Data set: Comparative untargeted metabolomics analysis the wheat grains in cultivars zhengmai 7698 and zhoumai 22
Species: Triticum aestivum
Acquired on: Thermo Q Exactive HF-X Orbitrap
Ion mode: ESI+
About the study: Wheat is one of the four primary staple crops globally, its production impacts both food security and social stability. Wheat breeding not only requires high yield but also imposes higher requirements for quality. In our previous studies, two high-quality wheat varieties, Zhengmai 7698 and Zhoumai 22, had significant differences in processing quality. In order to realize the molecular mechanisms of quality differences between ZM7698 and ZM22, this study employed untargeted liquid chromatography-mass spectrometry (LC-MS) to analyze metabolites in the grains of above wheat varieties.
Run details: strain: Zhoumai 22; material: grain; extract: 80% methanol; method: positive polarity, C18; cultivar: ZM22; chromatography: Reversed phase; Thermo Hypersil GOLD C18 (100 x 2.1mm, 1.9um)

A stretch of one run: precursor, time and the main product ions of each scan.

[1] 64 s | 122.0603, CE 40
m/e,INTENSITY
55.9351,1000
95.0495,763
72.9375,642
60.9389,566
71.9300,445
73.9456,315
93.9358,313
105.9350,288

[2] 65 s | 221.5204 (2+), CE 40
m/e,INTENSITY
58.0658,1000
160.0756,67
148.0757,63
104.1074,56
74.0605,50
192.9854,43
217.0260,38
175.9769,36
55.9351,34
206.9275,31
59.0691,31
132.9791,29
202.9701,26
146.0600,26

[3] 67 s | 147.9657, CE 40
m/e,INTENSITY
106.0043,1000
87.9942,773
69.9837,422
84.9603,271
121.9504,227
107.0013,208

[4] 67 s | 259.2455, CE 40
m/e,INTENSITY
218.9837,1000
190.9888,309
219.9849,229
200.9732,174
162.9939,101
240.9528,98
230.9689,91
245.2298,81
172.9781,75
134.9990,73
191.9897,63
240.9173,55
214.9382,45
116.9885,45

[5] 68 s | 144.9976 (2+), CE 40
m/e,INTENSITY
217.1785,1000
117.0397,483
99.0295,254
62.3723,145
62.4130,130
167.2350,126
89.7479,120
68.9826,119
84.9602,117
88.8002,111
142.1941,108
74.2998,101
65.1010,98
97.3264,98

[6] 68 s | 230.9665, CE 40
m/e,INTENSITY
84.9603,1000
147.0139,659
185.0298,603
216.9506,559
203.0403,518
129.0035,488
157.0347,325
173.0298,263
101.0088,259
161.0296,234
143.0190,210
119.0191,209
155.0190,205
189.0245,203

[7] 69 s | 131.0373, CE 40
m/e,INTENSITY
84.9603,1000
107.0012,486
88.9909,289
55.9352,263
70.9805,237
102.9703,134
72.9377,130
99.9353,94
117.9455,87
90.9480,81
56.9655,79
125.0115,68
105.9353,65
107.0083,63

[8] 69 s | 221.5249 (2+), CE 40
m/e,INTENSITY
202.9708,1000
192.9865,903
174.9757,425
58.0659,281
164.9915,239
203.9721,176
118.9860,145
156.9648,137
193.9873,137
136.9963,132
146.9808,132
214.4505,123
234.9975,96
184.9607,94

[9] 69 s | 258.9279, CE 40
m/e,INTENSITY
218.9836,1000
190.9888,268
200.9731,195
240.9527,112
172.9783,109
258.9275,107
245.2296,94
162.9937,90
230.9688,77
212.9577,74
240.9168,69
214.9383,55
219.9851,53
59.0319,51

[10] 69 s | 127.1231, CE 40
m/e,INTENSITY
117.0399,1000
68.9828,309
86.9932,289
99.0295,265
105.0036,135
118.0409,116
87.9940,37
100.0303,36
69.9837,18
59.0499,14

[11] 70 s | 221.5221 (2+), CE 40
m/e,INTENSITY
192.9866,1000
202.9708,958
174.9758,441
58.0659,342
164.9917,250
203.9725,157
136.9965,155
146.9807,151
193.9876,144
156.9653,132
118.9859,131
100.9758,95
234.9978,87
175.9763,84

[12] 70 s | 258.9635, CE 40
m/e,INTENSITY
218.9837,1000
258.9625,260
190.9888,258
200.9731,187
245.2297,111
240.9527,100
219.9847,99
172.9780,98
162.9940,83
240.9171,74
230.9688,68
59.0319,57
212.9578,57
214.9382,53

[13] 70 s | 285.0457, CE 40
m/e,INTENSITY
181.0495,1000
285.0446,296
270.9551,161
267.0346,136
217.7981,133
190.9887,123
256.8783,119
242.0575,115
274.9417,109
242.9593,91
239.0403,60
153.0546,56
228.9357,56
84.9600,55

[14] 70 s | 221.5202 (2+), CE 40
m/e,INTENSITY
192.9867,1000
202.9708,869
58.0659,463
174.9758,373
164.9916,270
136.9966,169
193.9873,161
118.9860,158
146.9808,147
203.9725,139
156.9648,132
234.9974,116
100.9755,92
184.9604,82

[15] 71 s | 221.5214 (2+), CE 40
m/e,INTENSITY
192.9868,1000
202.9710,888
58.0659,557
174.9760,365
164.9915,241
118.9862,162
193.9878,153
136.9967,144
203.9724,127
146.9808,112
234.9975,111
156.9652,94
100.9755,80
164.9336,73

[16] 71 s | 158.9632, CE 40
m/e,INTENSITY
145.0345,1000
117.0398,633
99.0295,229
68.9828,160
127.0242,152
135.0503,148
86.9933,125
130.9809,75
105.0037,51
131.0192,36
146.0361,31
119.0191,30
96.9631,26
144.9990,25

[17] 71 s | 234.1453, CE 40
m/e,INTENSITY
219.9848,1000
220.9815,661
84.9589,332
216.9508,331
191.9899,238
201.9744,172
192.9868,156
202.9709,121
72.0802,103
146.0812,99
163.9950,76
173.9794,75
164.9916,63
178.9324,58

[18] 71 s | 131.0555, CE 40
m/e,INTENSITY
84.9603,1000
85.0846,572
55.9352,400
72.9378,248
107.0010,236
88.9909,230
84.0814,209
105.9353,138
70.9803,137
117.9460,110
90.9483,90
102.9701,89
99.9355,84
70.9582,65

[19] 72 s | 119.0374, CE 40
m/e,INTENSITY
68.9828,1000
86.9932,967
105.0036,576
56.9430,219
90.9482,186
91.0245,101
69.9835,95
74.9532,94
87.9941,84
90.1008,70

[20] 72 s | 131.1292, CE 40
m/e,INTENSITY
84.9602,1000
85.0847,614
55.9353,433
72.9377,249
105.9353,175
88.9909,168
107.0017,165
117.9453,151
70.9804,142
123.8783,123
75.9219,119
79.0577,115

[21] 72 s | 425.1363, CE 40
m/e,INTENSITY
214.8095,1000
425.1347,596
122.9244,350
300.9462,163
124.9228,156
112.8962,154
300.9852,133
225.0231,97
238.9382,87
188.1822,72

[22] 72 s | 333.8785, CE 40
m/e,INTENSITY
219.9519,1000
166.9521,505
300.9697,333
333.8822,225

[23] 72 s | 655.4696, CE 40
m/e,INTENSITY
300.9516,1000
62.4632,470
207.2968,245
50.6897,240
118.4619,207
64.4572,201
64.2045,200
62.3616,199
184.3821,191

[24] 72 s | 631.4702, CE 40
m/e,INTENSITY
300.9627,1000
249.7561,409
87.9945,369

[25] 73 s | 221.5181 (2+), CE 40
m/e,INTENSITY
58.0658,1000
216.8173,157
104.1073,93
148.0753,69
160.0754,50
84.0811,48
202.9718,42
192.9869,40
204.0865,37
300.9746,34
121.0649,31
62.3765,29
72.0448,28
193.1579,28

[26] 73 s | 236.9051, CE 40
m/e,INTENSITY
122.9247,1000
217.1156,294
217.1414,209
131.0850,157
58.0657,96
87.1006,57
121.1003,56

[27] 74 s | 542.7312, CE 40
m/e,INTENSITY
122.9246,1000
206.8860,679
290.8472,479
214.1680,41
214.1939,11

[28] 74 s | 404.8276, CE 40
m/e,INTENSITY
122.9247,1000
236.9051,469
320.8679,99
253.0296,91
300.9583,72
235.0576,65
251.0312,63
237.9065,53
237.0415,49
236.8318,28
212.8530,17
320.7899,15
81.9854,14
138.8836,13

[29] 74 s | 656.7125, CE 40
m/e,INTENSITY
215.1561,1000
300.9586,312
122.9246,136
203.8754,95
299.9109,93
344.8369,89
407.1355,86

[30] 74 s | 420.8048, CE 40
m/e,INTENSITY
251.0307,1000
253.0287,813
122.9247,359
208.9728,186
252.8053,170
336.8429,120
250.8087,95
252.8825,93
336.7677,40
337.0010,34
300.9664,32
209.0082,23
336.9428,23
223.0249,23

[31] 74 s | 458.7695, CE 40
m/e,INTENSITY
122.9247,1000
206.8861,814
290.8474,121
214.8802,42
214.9054,20
300.9467,10

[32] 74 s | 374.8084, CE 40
m/e,INTENSITY
122.9247,1000
206.8860,730
290.8468,24
300.9718,21
212.8531,18
223.0226,10
207.8889,10

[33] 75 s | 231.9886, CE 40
m/e,INTENSITY
231.9885,1000
70.0658,19
116.0702,7

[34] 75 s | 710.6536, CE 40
m/e,INTENSITY
213.9847,1000
214.0105,481
300.9661,406
290.8457,385
122.9245,351
206.8863,269
357.9843,112
214.0254,100
275.2382,99
212.8525,91
177.7917,91
229.1993,84
121.8722,79

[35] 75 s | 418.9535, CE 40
m/e,INTENSITY
251.0308,1000
250.8079,230
212.8521,55
252.0338,39
334.7696,34
136.9403,32
208.9731,24
209.0092,24
256.9830,19
190.9987,15
94.9301,15
334.9890,14
114.8930,12
112.8957,12

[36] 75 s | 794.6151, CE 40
m/e,INTENSITY
220.1648,1000
300.9657,759
208.9718,552
220.1878,480
132.9332,278
274.8964,271

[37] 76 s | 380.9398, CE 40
m/e,INTENSITY
210.9703,1000
217.1086,952
208.9736,485
217.0833,355
300.9637,291
317.6838,177
242.0718,165

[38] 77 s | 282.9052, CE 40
m/e,INTENSITY
208.9727,1000
112.8961,275
247.9124,62
191.9464,29
83.0862,22
69.0706,21
217.2467,19
97.1020,18
209.9761,16
55.0549,14
57.0705,14
190.9622,13
247.2422,13
217.2738,12

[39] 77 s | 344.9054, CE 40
m/e,INTENSITY
212.8517,1000
208.9727,45
214.0803,21
214.1066,11

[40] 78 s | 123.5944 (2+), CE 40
m/e,INTENSITY
215.2786,1000
78.0632,933
229.1539,614
183.1488,610
117.1026,443
92.0785,150
67.0548,139
184.1527,132
155.1186,126
59.0734,115
62.3950,115
97.0528,105
78.5649,102
58.0658,95

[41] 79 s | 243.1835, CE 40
m/e,INTENSITY
104.1073,1000
98.9847,45
142.0862,37
214.2008,32
105.1108,18
60.0815,16
109.0287,14
69.0342,13
81.0340,13

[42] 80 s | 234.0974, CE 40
m/e,INTENSITY
118.0861,1000
234.0970,20
216.0867,17

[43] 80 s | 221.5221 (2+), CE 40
m/e,INTENSITY
104.1072,1000
105.1107,51
162.9442,21
213.4814,21
213.4550,18
86.0969,17

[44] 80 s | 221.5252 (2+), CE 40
m/e,INTENSITY
104.1072,1000
105.1107,44
162.9448,22
86.0968,17

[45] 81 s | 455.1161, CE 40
m/e,INTENSITY
455.1158,1000
215.8728,27
112.8962,12
300.9696,9
104.1068,6
156.0419,5

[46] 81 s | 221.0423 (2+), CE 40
m/e,INTENSITY
104.1071,1000

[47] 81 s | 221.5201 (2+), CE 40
m/e,INTENSITY
104.1072,1000
105.1108,42
162.9450,15
86.0970,12

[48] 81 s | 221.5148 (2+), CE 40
m/e,INTENSITY
104.1072,1000
105.1107,44
162.9445,14
86.0968,12
216.9761,11

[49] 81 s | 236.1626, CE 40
m/e,INTENSITY
118.0863,1000
119.0899,892
120.0909,24
215.1765,13
59.0737,12
58.0659,10

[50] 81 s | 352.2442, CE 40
m/e,INTENSITY
118.0864,1000
235.1653,320
119.0899,30
215.1714,19
272.0641,18
236.1691,14

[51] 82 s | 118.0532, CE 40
m/e,INTENSITY
59.0737,1000
58.0659,755

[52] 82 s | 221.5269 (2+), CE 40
m/e,INTENSITY
104.1070,1000
105.1106,45
58.0658,13
92.0709,10

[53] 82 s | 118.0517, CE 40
m/e,INTENSITY
59.0737,1000
58.0659,633
74.0294,31

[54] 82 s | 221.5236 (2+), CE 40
m/e,INTENSITY
104.1072,1000
105.1107,46
58.0659,22
176.0924,15
74.0607,15
92.0711,15
138.0551,13
84.0450,13
217.2082,12
204.0871,12
186.0768,10

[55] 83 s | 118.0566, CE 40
m/e,INTENSITY
59.0737,1000
58.0659,785
62.4647,127
79.3060,54

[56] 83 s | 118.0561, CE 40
m/e,INTENSITY
59.0737,1000
58.0659,750
60.0770,27

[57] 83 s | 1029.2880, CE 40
m/e,INTENSITY
1029.2910,1000
867.2397,108
300.9780,104
543.1343,96
705.1894,72
525.1190,59
300.9210,49
220.1238,43
220.1031,36
220.1437,31
687.1802,29
300.8719,29
577.4090,25
326.8600,24

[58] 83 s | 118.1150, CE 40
m/e,INTENSITY
59.0737,1000
58.0659,738
60.0770,28

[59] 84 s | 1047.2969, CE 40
m/e,INTENSITY
300.9675,1000
215.0363,794
543.1250,607
215.0578,601
215.0163,280
215.0856,274
301.0275,201
710.7348,177
300.9163,175
916.6761,159
170.9023,144
556.2128,140
214.9779,134
214.8853,122

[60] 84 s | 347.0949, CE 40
m/e,INTENSITY
136.0614,1000
347.0943,243
97.0287,76

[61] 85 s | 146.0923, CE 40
m/e,INTENSITY
82.0193,1000
56.9318,963

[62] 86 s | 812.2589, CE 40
m/e,INTENSITY
308.0908,1000
300.9651,750
179.0495,444
217.7556,411
76.0221,403
162.0220,400
812.2515,382
217.7761,335
235.7600,175
265.7147,174
592.5649,173
84.0446,167
233.0600,151
257.9781,146

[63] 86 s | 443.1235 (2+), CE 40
m/e,INTENSITY
272.0653,1000
191.0390,348
362.0970,337
182.0338,248
272.5673,174
281.0710,125
200.0445,120
261.0283,101
85.0290,99
443.1224,98
362.5987,84
170.9967,80
127.0392,78
73.0291,74

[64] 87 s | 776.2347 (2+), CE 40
m/e,INTENSITY
524.1519,1000
443.1221,886
191.0389,689
272.0657,568
300.9665,560
524.6566,435
182.0343,302
443.6252,274
434.1167,267
362.0963,241
127.0395,201
263.0611,196
261.0282,188
200.0458,139

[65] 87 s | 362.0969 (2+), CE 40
m/e,INTENSITY
281.0707,1000
191.0390,424
272.0654,386
200.0444,353
85.0290,292
362.0972,219
158.9967,208
182.0337,201
281.5725,199
261.0284,185
127.0391,179
219.0179,147
170.9967,135
97.0289,132

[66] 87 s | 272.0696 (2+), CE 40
m/e,INTENSITY
191.0391,1000
182.0338,561
110.0717,456
200.0443,364
97.0289,234
73.0291,221
85.0290,214
98.9758,214
156.0770,213
263.0605,209
158.9967,208
226.0826,195
170.9967,194
219.0180,191

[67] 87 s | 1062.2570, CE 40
m/e,INTENSITY
300.9852,1000
300.9253,843
396.0355,762
275.9926,756
300.8739,292
278.0715,268
710.7582,258
222.0664,255
710.9680,252

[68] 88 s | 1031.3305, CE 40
m/e,INTENSITY
300.9734,1000
710.1687,432
527.1535,339
365.1061,245
907.0997,125
264.1207,115
190.8622,113

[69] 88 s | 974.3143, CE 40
m/e,INTENSITY
300.9402,1000
300.9937,866
220.8093,632
220.8297,546
308.0895,503
179.0487,353
710.0922,330
318.9880,321
710.2801,295
100.9459,255
211.9877,251
144.9988,247

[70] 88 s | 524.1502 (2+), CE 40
m/e,INTENSITY
443.1229,1000
272.0651,686
191.0388,519
362.0965,399
182.0335,394
353.0915,375
524.1492,337
443.6248,250
85.0289,179
434.1181,179
200.0442,176
261.0282,169
127.0391,161
263.0598,130

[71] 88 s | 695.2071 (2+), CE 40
m/e,INTENSITY
524.1473,1000
217.6557,978
443.1225,975
272.0658,710
217.6303,531
524.6517,425
191.0390,395
300.9566,384
668.1555,277
1255.5784,238
932.9894,234
257.7624,215
320.9178,214
133.7269,194

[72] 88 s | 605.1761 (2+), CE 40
m/e,INTENSITY
353.0914,1000
272.0654,257
182.0336,223
353.5934,217
191.0388,213
263.0603,127
200.0444,65
219.0170,60
127.0388,57
170.9968,56
85.0290,55
261.0298,55
300.9584,51
146.0230,49

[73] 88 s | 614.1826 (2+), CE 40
m/e,INTENSITY
443.1240,1000
272.0663,740
362.0971,664
217.2371,647
191.0388,470
85.0288,352
443.6255,271
127.0394,266
182.0342,256
145.0496,208
231.0446,203
97.0289,179
200.0447,167
279.0022,164

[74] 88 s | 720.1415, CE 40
m/e,INTENSITY
396.0347,1000
300.9830,727
275.9924,697
378.0210,474
277.0001,425
650.2011,394
210.9695,337
457.8804,320
670.0808,314
446.2165,305

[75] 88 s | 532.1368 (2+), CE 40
m/e,INTENSITY
85.0290,1000
277.0007,852
127.0392,814
145.0497,715
397.0430,520
186.9690,417
337.0215,383
97.0289,351
163.0603,292
198.9695,260
276.0036,245
174.9691,218
307.0115,207
279.0012,205

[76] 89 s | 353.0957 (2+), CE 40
m/e,INTENSITY
353.0916,1000
272.0653,979
191.0390,370
182.0336,344
263.0601,299
85.0290,205
272.5671,179
127.0391,153
97.0287,148
57.0343,143
170.9966,133
236.1493,133
73.0291,130
201.0072,127

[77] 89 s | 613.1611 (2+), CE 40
m/e,INTENSITY
213.5741,1000
231.0435,761
355.0746,622
177.0324,412
484.1177,402
613.1592,387
300.9658,297
185.0382,233
131.0451,193
130.0501,192
235.0208,181
443.1218,180
127.0391,166
97.0286,149

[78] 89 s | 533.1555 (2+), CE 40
m/e,INTENSITY
362.0973,1000
279.0016,635
85.0289,611
281.0725,597
127.0391,497
191.0389,386
145.0497,384
200.0444,281
399.0416,271
339.0226,210
97.0288,198
236.9903,182
163.0600,181
182.0339,177

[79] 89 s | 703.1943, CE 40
m/e,INTENSITY
214.2389,1000
300.9576,346
214.2638,209
504.0411,93
535.5380,93
649.9069,90
145.0505,85
85.0291,83
276.0449,80
90.9368,74

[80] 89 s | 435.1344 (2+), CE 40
m/e,INTENSITY
264.0767,1000
245.0509,526
85.0289,452
127.0392,334
273.0827,284
264.5783,280
145.0498,196
183.0503,196
97.0288,191
354.1075,191
305.0713,190
155.0187,178
191.0704,162
69.0342,148

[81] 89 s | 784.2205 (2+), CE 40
m/e,INTENSITY
184.0735,1000
145.0499,956
325.1139,849
127.0392,848
163.0597,823
118.0864,313
277.0013,295
300.9845,280
337.0226,261
300.9445,259
710.5343,174
186.9683,136
289.0945,128
109.0287,121

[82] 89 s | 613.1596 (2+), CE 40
m/e,INTENSITY
231.0436,1000
215.9090,734
355.0740,733
613.1567,620
484.1150,547
177.0335,418
443.1244,400
85.0288,325
362.0959,312
185.0379,302
130.0497,277
235.0208,239
127.0388,231
145.0491,226

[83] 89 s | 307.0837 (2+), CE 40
m/e,INTENSITY
179.0481,1000
76.0220,952
162.0217,592
84.0448,426
233.0589,292
116.0166,246
130.0498,223
144.0113,168
142.0320,134
58.9957,76
245.0589,60
170.0269,52
291.0643,40
187.0535,37

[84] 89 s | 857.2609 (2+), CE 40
m/e,INTENSITY
300.9477,1000
353.0904,651
221.5577,641
221.5361,500
605.1710,499
301.0131,489
1671.5123,439
301.0640,384
267.8421,358
182.0327,321
158.8972,308
186.5543,293
977.8604,281
709.4623,262

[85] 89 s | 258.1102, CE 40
m/e,INTENSITY
104.1073,1000
258.1104,411
125.0000,248
86.0970,154
184.0736,129
60.0816,59
97.0288,22
98.9847,20
105.1108,18
214.2592,15
71.0737,12
84.0451,11

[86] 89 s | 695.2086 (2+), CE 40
m/e,INTENSITY
524.1518,1000
219.9476,845
443.1212,687
272.0657,490
191.0385,377
443.6228,265
145.0486,260
182.0329,255
353.0909,224
608.8112,219
201.0069,210
724.6615,196
273.1583,194
226.6682,180

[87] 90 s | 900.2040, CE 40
m/e,INTENSITY
214.0928,1000
300.9565,262
214.1182,218
275.9902,137
300.9927,126
396.0338,120
652.4069,91
251.7548,85
440.9292,83

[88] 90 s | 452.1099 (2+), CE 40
m/e,INTENSITY
85.0289,1000
127.0391,778
279.0011,739
145.0495,583
281.0513,447
339.0227,299
399.0432,287
69.0342,282
97.0289,265
236.9904,244
188.9691,213
218.9798,174
176.9697,168
309.0115,166

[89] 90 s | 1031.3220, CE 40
m/e,INTENSITY
300.9482,1000
300.9898,307
710.5966,305
527.1586,247
501.4036,175
869.8864,150
82.9737,142
656.3807,136
221.8749,136
448.1643,128
330.9068,127

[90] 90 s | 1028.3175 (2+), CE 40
m/e,INTENSITY
217.2850,1000
524.1500,317
300.9495,250
172.4202,172
397.2421,158
556.0029,155
187.9252,139
159.1507,139
220.3949,138

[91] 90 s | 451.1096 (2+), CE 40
m/e,INTENSITY
85.0290,1000
127.0392,878
145.0496,615
277.0008,596
397.0435,338
97.0288,311
337.0222,304
69.0342,301
186.9691,298
280.0521,291
279.5530,272
279.0013,218
198.9694,185
276.0031,179
